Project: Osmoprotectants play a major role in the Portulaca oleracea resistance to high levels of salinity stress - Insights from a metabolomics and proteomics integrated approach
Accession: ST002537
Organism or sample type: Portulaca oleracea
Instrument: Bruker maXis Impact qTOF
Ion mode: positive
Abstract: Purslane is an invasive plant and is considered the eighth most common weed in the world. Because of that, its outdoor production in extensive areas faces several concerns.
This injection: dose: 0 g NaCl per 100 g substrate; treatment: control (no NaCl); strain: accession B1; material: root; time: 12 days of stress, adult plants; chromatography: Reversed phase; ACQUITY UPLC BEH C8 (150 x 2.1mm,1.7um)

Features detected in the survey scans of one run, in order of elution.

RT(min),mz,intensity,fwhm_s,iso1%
13.67,549.4,1.3e3,36,-
13.67,839.1,9.9e2,26,-
13.67,550.6,9.2e2,5,-
13.67,700.8,8.9e2,11,-
13.68,701.6,1.1e3,18,-
13.68,926.2,9.7e2,27,-
13.68,810.1,9.2e2,9,-
13.68,720.5,8.8e2,7,-
13.69,758.5,1.0e3,9,-
13.69,868.1,9.2e2,8,-
13.69,426.4,8.2e2,4,-
13.71,294.9,2.3e3,6,-
13.71,410.4,2.1e3,14,-
13.71,680.6,9.1e2,10,-
13.72,681.5,1.2e3,66,-
13.74,780.6,9.2e2,17,-
13.74,327.2,1.3e3,9,-
13.75,533.5,1.0e3,6,-
13.77,301.0,1.2e3,12,-
13.77,433.3,9.0e2,13,-
13.77,838.6,8.2e2,6,-
13.78,797.6,1.0e3,28,-
13.78,359.3,8.8e2,7,-
13.78,722.5,8.6e2,12,-
13.79,720.2,1.1e3,9,-
13.80,353.3,9.0e2,17,-
13.80,550.6,8.3e2,18,-
13.81,438.4,8.6e2,19,-
13.81,430.9,8.2e2,8,-
13.83,654.6,1.9e3,3,-
13.83,758.9,1.1e3,92,-
13.84,409.4,1.2e3,3,-
13.84,327.2,1.2e3,13,-
13.84,677.5,8.7e2,11,-
13.84,700.5,8.7e2,6,-
13.84,719.9,8.3e2,6,-
13.85,867.6,1.0e3,39,-
13.86,523.9,1.1e3,6,-
13.87,955.2,8.3e2,9,-
13.88,301.1,1.5e3,5,-
13.88,913.7,8.9e2,13,-
13.89,739.9,9.7e2,6,-
13.90,409.4,9.0e2,4,-
13.92,700.8,8.2e2,11,-
13.92,383.4,8.2e2,7,-
13.94,531.8,1.1e3,15,-
13.94,809.6,9.2e2,19,-
13.94,294.9,2.4e3,3,-
13.95,301.1,1.0e3,10,-
13.95,720.2,8.9e2,7,-
13.96,701.6,9.8e2,19,-
13.97,491.8,1.2e3,74,-
13.97,521.7,1.1e3,4,-
13.98,503.5,1.1e3,9,-
13.98,1522.0,9.1e2,10,-
13.98,817.6,8.6e2,10,-
13.98,838.6,8.3e2,8,-
13.98,894.3,8.3e2,20,-
13.98,797.2,8.2e2,9,-
13.99,327.0,1.3e3,52,-
13.99,409.4,1.1e3,5,-
13.99,777.9,1.0e3,12,-
13.99,855.6,8.5e2,11,-
14.00,660.6,1.4e3,4,-
14.00,362.9,1.1e3,6,-
14.00,954.7,8.2e2,24,-
14.01,307.2,2.5e3,9,-
14.01,812.6,1.3e3,10,-
14.01,378.9,9.6e2,25,-
14.01,897.1,9.2e2,34,-
14.02,498.5,1.6e3,13,-
14.02,327.2,1.6e3,4,-
14.02,778.2,1.4e3,33,-
14.02,301.1,1.3e3,12,-
14.02,780.6,1.0e3,15,-
14.02,752.0,8.9e2,7,-
14.02,926.2,8.8e2,10,-
14.03,294.9,2.0e3,2,-
14.03,759.2,1.1e3,27,-
14.03,781.1,8.5e2,12,-
14.03,836.3,8.2e2,19,-
14.04,421.5,9.2e2,6,-
14.04,868.1,8.8e2,10,-
14.04,409.4,1.3e3,3,-
14.05,923.0,1.1e3,163,-
14.05,955.2,9.2e2,8,-
14.06,855.9,1.1e3,6,-
14.08,458.2,9.0e2,8,-
14.09,307.2,2.1e3,5,32
14.09,925.7,9.7e2,32,-
14.09,700.8,8.6e2,5,-
14.09,896.6,8.2e2,3,-
14.10,700.5,1.1e3,11,-
14.12,294.9,2.1e3,2,-
14.12,345.1,1.7e3,19,-
14.12,361.0,8.4e2,17,-
14.13,362.9,9.7e2,7,-
14.14,344.2,8.6e2,14,-
14.14,855.6,8.4e2,7,-
14.15,307.2,2.6e3,3,-
14.15,294.9,2.2e3,3,-
14.15,839.1,1.2e3,15,-
14.15,868.7,1.2e3,6,-
14.15,623.0,8.5e2,13,-
14.16,864.6,1.7e3,14,-
14.16,816.9,1.1e3,26,-
14.18,727.6,1.5e3,16,-
14.18,549.4,1.3e3,46,-
14.18,301.1,9.8e2,6,-
14.19,847.7,1.8e3,11,63
14.19,327.2,1.4e3,12,-
14.19,297.2,1.0e3,9,-
14.19,751.5,8.4e2,7,-
14.19,894.3,1.0e3,4,-
14.19,388.2,8.9e2,9,-
14.19,523.9,8.2e2,23,-
14.20,453.8,1.1e3,21,-
14.21,327.1,1.1e3,6,-
14.21,728.6,9.6e2,12,-
14.21,369.3,8.3e2,6,-
14.24,301.1,1.0e3,5,-
14.24,362.9,1.2e3,4,-
14.24,739.5,1.0e3,39,-
14.24,865.7,9.3e2,15,-
14.24,706.6,8.6e2,11,-
14.24,797.9,8.5e2,14,-
14.25,294.9,2.3e3,4,-
14.25,372.3,1.4e3,16,-
14.25,409.4,1.0e3,9,-
14.25,896.6,9.8e2,3,-
14.25,817.3,9.0e2,4,-
14.26,482.4,9.6e2,58,-
14.26,522.6,9.6e2,18,-
14.26,406.3,8.2e2,4,-
14.27,306.9,1.7e3,15,-
14.27,748.6,1.4e3,12,-
14.29,726.7,2.5e3,12,-
14.29,307.2,2.4e3,19,-
14.29,711.6,9.9e2,12,-
14.29,719.8,9.4e2,10,-
14.29,731.6,1.5e3,15,-
14.29,362.9,1.5e3,6,-
14.29,409.4,1.1e3,4,-
14.29,700.8,8.9e2,15,-
14.30,778.6,9.7e2,3,-
14.31,747.6,2.0e3,14,-
14.31,327.1,1.6e3,6,-
14.31,751.5,1.1e3,3,-
14.31,1013.2,1.0e3,8,-
14.31,855.6,8.5e2,10,-
14.32,727.7,1.3e3,13,-
14.32,433.3,1.2e3,22,-
14.32,732.7,8.7e2,12,-
14.33,470.3,1.0e3,66,-
14.33,391.3,1.0e3,2,-
14.34,294.9,2.3e3,2,-
14.34,293.2,1.5e3,5,-
14.34,720.2,1.1e3,20,-
14.35,681.2,1.1e3,3,-
14.35,896.6,9.0e2,7,-
14.35,723.0,8.6e2,5,-
14.36,339.3,1.3e3,36,-
14.37,301.1,1.2e3,15,-
14.37,739.9,9.5e2,10,-
14.37,836.6,9.3e2,3,-
14.38,285.0,1.7e3,34,-
14.39,294.9,2.6e3,5,-
14.39,891.7,1.5e3,17,-
14.39,623.0,8.2e2,6,-
14.40,874.8,1.4e3,6,41
14.40,489.8,1.2e3,28,-
14.40,752.0,9.5e2,3,-
14.40,836.3,8.4e2,18,-
14.40,430.9,8.2e2,6,-
14.41,289.2,2.0e3,11,-
14.41,751.5,9.5e2,9,-
14.41,896.6,9.0e2,7,-
14.42,327.2,1.2e3,4,-
14.42,362.9,1.2e3,3,-
14.42,838.6,1.1e3,20,-
14.43,873.7,2.1e3,20,63
14.44,894.7,2.3e3,2,-
14.44,535.5,1.1e3,9,-
14.45,874.9,8.9e2,8,-
14.46,369.3,9.3e2,17,-
14.48,327.2,1.4e3,3,-
14.49,295.0,2.6e3,2,-
14.49,468.4,8.8e2,5,-
14.51,513.8,9.3e2,27,-
14.51,897.7,8.7e2,7,-
14.52,925.7,9.1e2,3,-
14.52,438.4,9.0e2,9,-
14.53,327.2,1.3e3,9,-
14.53,874.7,1.2e3,8,58
14.53,816.9,9.3e2,6,-
14.53,453.8,9.2e2,9,-
14.53,739.5,8.8e2,2,-
14.53,531.8,1.0e3,13,-
14.55,397.4,9.8e2,6,-
14.57,900.7,1.7e3,13,-
14.57,706.6,1.3e3,15,-
14.58,362.9,1.2e3,10,-
14.58,874.9,8.2e2,12,-
14.59,397.4,1.2e3,5,-
14.60,867.6,1.1e3,25,-
14.60,984.2,9.5e2,13,-
14.60,901.7,8.8e2,10,-
14.61,327.2,1.3e3,7,-
14.61,430.9,9.1e2,12,-
14.61,523.8,8.6e2,9,-
14.63,289.2,2.3e3,16,-
14.63,694.6,1.3e3,3,-
14.63,752.0,9.0e2,6,-
14.63,654.3,8.9e2,12,-
14.63,809.6,1.1e3,3,-
14.63,536.4,1.1e3,39,-
14.64,308.2,9.9e2,6,-
14.64,954.7,8.2e2,17,-
14.66,778.2,9.8e2,12,-
14.68,294.9,2.0e3,2,-
14.68,301.1,1.1e3,17,-
14.68,424.9,9.4e2,17,-
14.68,739.5,1.1e3,8,-
14.68,458.3,1.0e3,10,-
14.69,739.2,8.3e2,6,-
14.70,877.7,9.1e2,12,-
14.70,522.6,8.9e2,14,-
14.70,896.7,8.8e2,20,-
14.71,664.5,9.6e2,44,-
14.71,868.1,8.4e2,13,-
14.73,856.7,1.2e3,13,72
14.73,868.7,1.0e3,10,-
14.74,362.9,1.3e3,5,-
14.76,700.6,1.1e3,19,-
14.76,914.0,8.6e2,5,-
14.76,486.3,8.4e2,6,-
14.76,359.3,8.1e2,5,-
14.77,327.2,9.5e2,8,-
14.78,297.2,9.2e2,8,-
14.78,758.9,1.4e3,13,-
14.79,722.5,1.0e3,79,-
14.80,307.2,2.2e3,11,-
14.80,453.8,1.1e3,8,-
14.80,777.9,1.1e3,11,-
14.80,839.1,9.3e2,6,-
14.80,797.6,9.1e2,38,-
14.81,505.8,1.2e3,38,-
14.81,875.0,8.8e2,7,-
14.82,739.2,8.6e2,8,-
14.82,983.7,8.2e2,13,-
14.83,1013.2,9.4e2,15,-
14.83,301.1,1.1e3,11,-
14.83,308.2,9.2e2,9,-
14.85,372.3,1.4e3,40,-
14.85,327.2,1.3e3,7,-
14.85,489.8,9.5e2,20,-
14.85,818.7,9.2e2,19,-
14.86,695.6,1.6e3,37,-
14.87,290.2,9.3e2,3,-
14.88,378.9,1.0e3,19,-
14.88,482.4,8.9e2,29,-
14.88,293.2,1.3e3,26,-
14.88,458.3,8.3e2,10,-
14.89,700.6,1.3e3,21,-
14.90,720.2,9.6e2,9,-
14.91,362.9,9.4e2,2,-
14.92,865.7,9.7e2,2,-
14.93,955.2,9.3e2,4,-
14.93,1012.7,8.2e2,7,-
14.94,353.3,9.0e2,6,-
14.94,297.2,8.3e2,12,-
14.96,301.1,1.2e3,4,-
14.96,954.7,9.0e2,14,-
14.97,285.0,1.6e3,13,-
14.97,809.6,8.9e2,17,-
14.97,868.1,8.5e2,9,-
14.97,430.9,8.4e2,8,-
14.98,362.9,1.4e3,3,-
14.98,681.5,1.0e3,12,-
14.98,758.9,1.0e3,24,-
14.98,810.1,8.6e2,8,-
14.98,739.5,8.6e2,4,-
14.98,716.6,2.3e3,30,53
14.98,295.1,1.6e3,5,-
14.98,700.8,1.1e3,11,-
14.99,344.2,1.0e3,18,-
15.00,797.9,1.0e3,8,-
15.00,781.0,1.0e3,23,-
15.01,362.9,1.3e3,4,-
15.01,468.4,9.4e2,6,-
15.03,816.9,1.1e3,8,-
15.03,377.3,9.6e2,6,-
15.03,307.1,2.1e3,2,-
15.03,470.3,1.1e3,37,-
15.03,955.2,8.3e2,13,-
15.04,925.7,8.6e2,8,-
15.05,794.7,9.1e2,4,-
15.06,699.6,2.2e3,38,-
15.06,897.1,1.1e3,22,-
15.07,850.7,1.4e3,11,-
15.07,780.6,9.3e2,48,-
15.08,327.2,1.4e3,9,-
15.08,809.6,9.3e2,9,-
15.08,739.9,9.2e2,8,-
15.09,397.4,2.1e3,3,-
15.09,700.7,1.4e3,5,-
15.09,362.9,9.6e2,5,-
15.09,838.6,9.6e2,26,-
15.09,531.8,8.6e2,18,-
15.10,307.2,2.3e3,7,32
15.10,866.7,2.2e3,12,-
15.10,720.2,1.0e3,15,-
15.11,398.4,1.3e3,36,-
15.11,896.6,1.0e3,59,-
15.12,849.7,1.9e3,16,-
15.12,301.1,1.6e3,15,-
15.12,839.1,8.6e2,5,-
15.13,806.7,1.1e3,18,-
15.13,369.3,1.1e3,13,-
15.13,816.9,8.4e2,5,-
15.13,361.0,1.2e3,21,-
15.14,424.9,9.7e2,21,-
15.15,367.1,1.1e3,71,-
15.16,397.4,2.2e3,4,-
15.16,797.6,1.0e3,21,-
15.17,307.2,2.5e3,3,-
15.17,846.7,1.2e3,19,-
15.18,874.9,1.1e3,10,-
15.18,664.5,8.9e2,30,-
15.18,897.7,8.6e2,4,-
15.19,694.6,1.9e3,16,-
15.19,688.6,1.6e3,14,-
15.21,397.4,2.0e3,3,-
15.21,327.1,1.5e3,14,-
15.21,1013.2,9.7e2,15,-
15.21,836.3,9.0e2,3,-
15.21,855.6,9.0e2,11,-
15.22,307.2,1.8e3,4,-
15.22,700.6,9.7e2,26,-
15.22,827.6,8.2e2,4,-
15.22,839.1,8.2e2,17,-
15.23,362.9,1.2e3,7,-
15.23,397.4,1.8e3,3,-
15.23,433.3,8.5e2,13,-
15.26,810.1,8.6e2,13,-
15.27,687.6,2.6e3,13,-
15.27,301.1,1.3e3,11,-
15.28,410.4,1.6e3,12,-
15.28,700.8,1.1e3,7,-
15.28,339.3,9.8e2,8,-
15.29,289.2,2.6e3,78,23
15.29,378.9,8.6e2,16,-
15.30,897.8,1.9e3,3,-
15.31,397.4,1.6e3,3,-
15.31,925.7,9.3e2,13,-
15.33,307.2,2.1e3,4,-
15.33,327.2,1.2e3,10,-
15.33,339.3,1.1e3,33,-
15.33,781.1,8.8e2,9,-
15.34,397.4,1.9e3,3,-
15.34,954.7,1.0e3,21,-
15.35,795.7,1.2e3,20,-
15.36,729.6,9.6e2,11,-
15.37,778.2,1.0e3,13,-
15.38,285.0,1.7e3,28,-
15.38,438.4,8.2e2,13,-
15.38,758.9,9.4e2,11,-
15.39,877.7,1.7e3,8,-
15.39,894.7,1.5e3,12,-
15.39,301.1,1.3e3,3,-
15.40,307.2,2.4e3,5,-
15.41,920.7,9.2e2,11,-
15.43,294.9,2.6e3,10,-
15.43,901.7,2.6e3,12,59
15.43,369.3,1.3e3,21,-
15.43,815.6,1.2e3,32,-
15.43,816.9,1.0e3,7,-
15.43,984.2,9.4e2,11,-
15.43,794.7,1.8e3,31,-
15.43,367.1,1.2e3,30,-
15.43,301.1,1.1e3,6,-
15.43,720.2,9.1e2,6,-
15.43,868.1,8.6e2,16,-
15.45,919.7,1.7e3,11,-
15.45,327.1,1.3e3,18,-
15.45,409.4,1.1e3,9,-
15.45,739.5,9.7e2,28,-
15.45,344.2,9.0e2,13,-
15.45,810.1,8.3e2,3,-
15.45,308.2,8.2e2,6,-
15.46,899.8,9.0e2,12,-
15.47,361.0,9.8e2,43,-
15.47,723.0,8.8e2,5,-
15.48,307.2,2.1e3,5,-
15.48,820.7,1.3e3,5,-
15.48,682.6,1.8e3,15,-
15.48,833.7,9.2e2,10,-
15.49,838.6,1.1e3,16,-
15.50,853.7,1.1e3,11,-
15.50,433.3,9.1e2,24,-
